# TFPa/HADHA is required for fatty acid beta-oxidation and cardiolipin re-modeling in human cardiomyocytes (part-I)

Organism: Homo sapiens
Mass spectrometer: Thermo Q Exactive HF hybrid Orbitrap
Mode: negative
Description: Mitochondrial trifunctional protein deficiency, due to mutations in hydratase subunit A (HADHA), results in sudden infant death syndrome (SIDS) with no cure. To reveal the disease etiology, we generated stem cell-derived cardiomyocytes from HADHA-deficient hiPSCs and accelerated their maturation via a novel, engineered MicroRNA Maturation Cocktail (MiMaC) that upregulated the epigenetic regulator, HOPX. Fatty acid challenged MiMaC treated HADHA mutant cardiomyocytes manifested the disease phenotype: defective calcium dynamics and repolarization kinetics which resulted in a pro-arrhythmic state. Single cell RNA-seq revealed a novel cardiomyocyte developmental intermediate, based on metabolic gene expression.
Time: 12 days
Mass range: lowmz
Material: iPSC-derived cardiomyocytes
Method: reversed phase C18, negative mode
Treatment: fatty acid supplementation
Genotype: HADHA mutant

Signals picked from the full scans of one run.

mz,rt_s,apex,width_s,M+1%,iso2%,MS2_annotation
114.935,3,2.9e6,3,3,46,
160.841,3,1.5e6,3,-,-,
232.975,4,2.4e6,10,6,-,
134.894,5,1.7e6,6,-,-,
116.927,5,4.1e6,6,-,-,
143.915,6,2.0e6,8,1,-,
141.016,14,3.3e6,3,-,-,
146.965,20,1.7e6,19,-,-,
153.868,21,4.4e6,2,-,-,
628.057,21,3.6e6,2,-,-,
155.865,21,2.8e6,1,-,-,
302.533,21,2.4e6,2,-,-,
606.075,21,1.0e8,2,21,5,
565.048,21,2.8e7,2,18,5,Uridine diphosphate glucose; C15H24N2O17P2 [M-H]-
197.807,21,1.5e7,2,-,-,
291.083,21,1.4e7,1,-,-,
195.810,21,1.2e7,2,-,-,
378.152,21,9.9e6,2,-,-,
290.088,21,7.9e6,1,-,-,
326.065,21,7.8e6,1,-,-,
170.832,21,7.5e6,1,-,-,
199.804,21,7.2e6,2,-,-,
367.244,21,5.8e6,2,16,38,
168.835,21,4.7e6,1,-,-,
172.829,21,3.6e6,1,-,-,
328.062,21,2.5e6,1,-,-,
318.076,21,1.7e6,2,-,-,
174.040,22,7.1e8,2,7,1,
146.045,22,5.4e8,1,5,1,
128.034,22,9.3e7,1,5,-,
218.103,22,8.6e7,2,10,-,
245.043,22,4.2e7,2,7,-,
130.050,22,3.1e7,1,5,-,
160.841,22,2.9e7,2,3,96,
134.893,22,2.7e7,3,-,-,
308.099,22,2.7e7,1,12,-,
102.055,22,2.1e7,1,7,-,
188.056,22,1.9e7,1,9,14,
267.073,22,1.8e7,3,12,-,
135.029,22,1.5e7,2,-,-,
221.012,22,1.3e7,1,-,-,
117.018,22,1.2e7,2,-,-,
287.052,22,1.1e7,1,10,-,
199.037,22,1.1e7,1,-,-,
254.080,22,1.0e7,2,-,-,
164.835,22,9.2e6,1,-,-,
136.890,22,8.6e6,3,-,-,
333.059,22,8.1e6,2,10,-,
306.077,22,7.9e6,3,10,-,
217.083,22,7.7e6,1,-,-,
160.061,22,7.2e6,1,-,-,
114.018,22,7.1e6,2,-,-,
241.012,22,6.9e6,3,-,-,
192.033,22,6.3e6,2,-,-,
195.050,22,6.1e6,1,-,-,
156.029,22,5.1e6,1,-,-,
203.001,22,5.0e6,1,-,-,
189.033,22,4.6e6,1,-,-,
115.002,22,4.4e6,2,-,-,
181.050,22,4.3e6,1,-,-,
223.008,22,3.8e6,1,-,-,
243.968,22,3.5e6,2,-,-,
193.035,22,3.4e6,1,-,-,
305.045,22,3.3e6,2,-,-,
203.067,22,3.3e6,1,-,-,
256.077,22,3.1e6,2,-,-,
135.894,22,3.1e6,3,-,-,
112.039,22,2.8e6,1,-,-,
133.991,22,2.7e6,2,-,-,
111.019,22,2.4e6,1,-,-,
165.040,22,2.3e6,3,-,-,
175.037,22,2.2e6,2,-,-,
147.029,22,2.1e6,1,-,-,
304.061,22,2.1e6,2,-,-,
158.846,22,2.0e6,1,-,-,
173.056,22,2.0e6,1,-,-,
239.059,22,2.0e6,1,-,-,
116.034,22,1.9e6,1,-,-,
273.038,22,1.9e6,2,-,-,
231.062,22,1.8e6,1,-,-,
147.042,22,1.8e6,1,-,-,
244.094,22,1.6e6,1,-,-,
132.899,22,1.5e6,2,-,-,
129.018,22,1.5e6,1,-,-,
187.097,22,1.3e7,2,9,-,
353.049,22,1.1e7,2,20,-,
110.975,22,2.5e6,1,-,-,
173.081,22,2.5e6,2,-,-,
133.032,22,2.0e6,2,-,-,
192.066,22,1.6e6,2,-,-,
215.032,22,1.3e8,2,6,32,
187.041,22,2.8e7,1,7,-,
186.045,22,6.7e6,1,-,-,
377.086,22,6.4e6,2,-,-,
303.050,22,4.0e6,3,-,-,
230.997,22,3.6e6,2,-,-,
333.091,22,2.8e6,2,-,-,
172.991,22,2.4e6,2,-,-,
137.035,22,2.2e6,3,-,-,
379.082,22,2.1e6,2,-,-,
277.074,23,2.2e7,2,11,-,
217.048,23,9.5e6,2,6,35,
276.077,23,5.8e6,2,-,-,
279.089,23,5.1e6,2,-,-,
297.080,23,5.0e6,2,-,-,
279.039,23,3.6e6,2,-,-,
256.059,23,1.7e6,2,-,-,
488.162,23,2.5e6,2,-,-,
132.029,24,5.8e7,3,-,-,
214.048,24,2.4e7,2,5,-,
130.050,24,8.8e6,2,-,-,
292.072,24,6.8e6,2,-,-,C8H20NO6P [M+Cl]-
325.184,24,6.5e6,2,20,-,
242.080,24,5.7e6,2,-,-,
216.098,24,3.3e6,3,-,-,
311.169,24,2.7e6,2,-,-,
294.069,24,2.0e6,2,-,-,
179.055,24,6.0e7,2,7,1,
239.077,24,4.5e7,2,9,2,
145.061,24,3.2e7,2,5,-,
114.055,24,1.5e7,2,8,-,
316.117,24,1.1e7,2,10,-,C8H20NO6P [M+CH3COO]-
391.289,24,9.2e6,3,26,-,
367.105,24,9.0e6,1,-,-,
180.066,24,7.5e6,2,-,-,
225.061,24,6.7e6,2,-,-,
116.070,24,5.8e6,1,-,-,
161.045,24,4.1e6,2,-,-,
325.125,24,3.4e6,2,-,-,
366.109,24,2.6e6,1,-,-,
203.082,24,2.0e6,2,-,-,
151.025,24,1.6e6,2,-,-,
269.088,24,4.1e7,1,-,-,
130.086,24,3.1e7,1,6,-,
310.151,24,8.2e6,1,-,-,
268.104,24,8.1e6,1,-,-,
164.071,24,6.2e6,1,9,-,
294.120,24,3.8e6,1,-,-,
113.023,24,3.2e6,1,-,-,
148.043,24,2.8e6,2,-,-,
119.034,24,2.5e6,2,-,-,
104.034,24,2.2e6,2,-,-,
143.034,24,1.8e6,3,-,-,
134.046,24,1.5e6,1,-,-,
181.071,25,1.5e7,1,-,-,
212.090,25,1.3e7,3,11,-,
168.066,25,1.2e7,4,-,-,
170.043,25,9.7e6,1,-,-,
171.027,25,8.3e6,2,8,-,
198.074,25,5.6e6,1,-,-,
196.058,25,4.1e6,1,-,-,
376.096,25,3.5e6,2,-,-,
156.027,25,3.4e6,2,-,-,
294.094,25,3.3e6,2,-,-,
416.053,25,2.6e6,1,-,-,
252.046,25,2.5e6,1,-,-,
116.971,25,2.2e6,1,-,-,
402.037,25,1.9e6,1,-,-,
230.046,25,1.8e6,1,-,-,
320.034,25,1.8e6,1,-,-,
151.060,25,1.8e6,1,-,-,
141.016,25,6.8e8,3,5,1,
305.023,25,1.7e8,2,9,-,
387.026,25,1.1e8,2,-,-,
223.020,25,1.1e8,3,7,-,
469.029,25,5.6e7,2,-,-,
127.000,25,4.5e7,3,3,-,
291.007,25,2.6e7,3,-,-,
403.000,25,2.1e7,2,-,-,
373.010,25,2.1e7,2,-,-,
485.003,25,1.4e7,2,-,-,
567.006,25,9.6e6,2,-,-,
209.004,25,8.7e6,3,-,-,
250.031,25,2.7e6,2,-,-,
228.049,25,1.9e6,2,-,-,
332.034,25,1.7e6,2,-,-,
168.027,25,2.3e6,3,-,-,
634.994,25,1.8e6,2,9,-,
582.980,25,1.7e6,2,-,-,
156.990,26,3.2e7,4,5,8,
320.997,26,2.3e7,3,8,7,
418.974,26,4.1e6,3,12,11,
306.981,26,4.0e6,3,-,-,
470.988,26,3.5e6,3,19,5,
552.991,26,3.3e6,2,12,-,
242.176,26,3.1e6,3,-,-,
500.978,26,2.6e6,2,10,-,
388.984,26,5.1e6,3,9,4,
238.994,26,5.1e6,3,-,-,
336.971,26,3.0e6,3,-,-,
246.075,26,2.5e6,3,-,-,
297.134,27,4.3e7,3,18,2,
357.156,27,3.3e7,3,20,3,
140.986,27,2.7e6,3,-,-,
142.974,27,2.0e6,4,-,-,
428.229,27,1.8e6,2,27,-,
343.140,27,7.2e6,3,17,-,C16H23O8-
165.978,30,6.2e7,2,8,9,
487.161,30,6.4e6,2,27,-,
501.177,30,4.3e6,2,28,-,
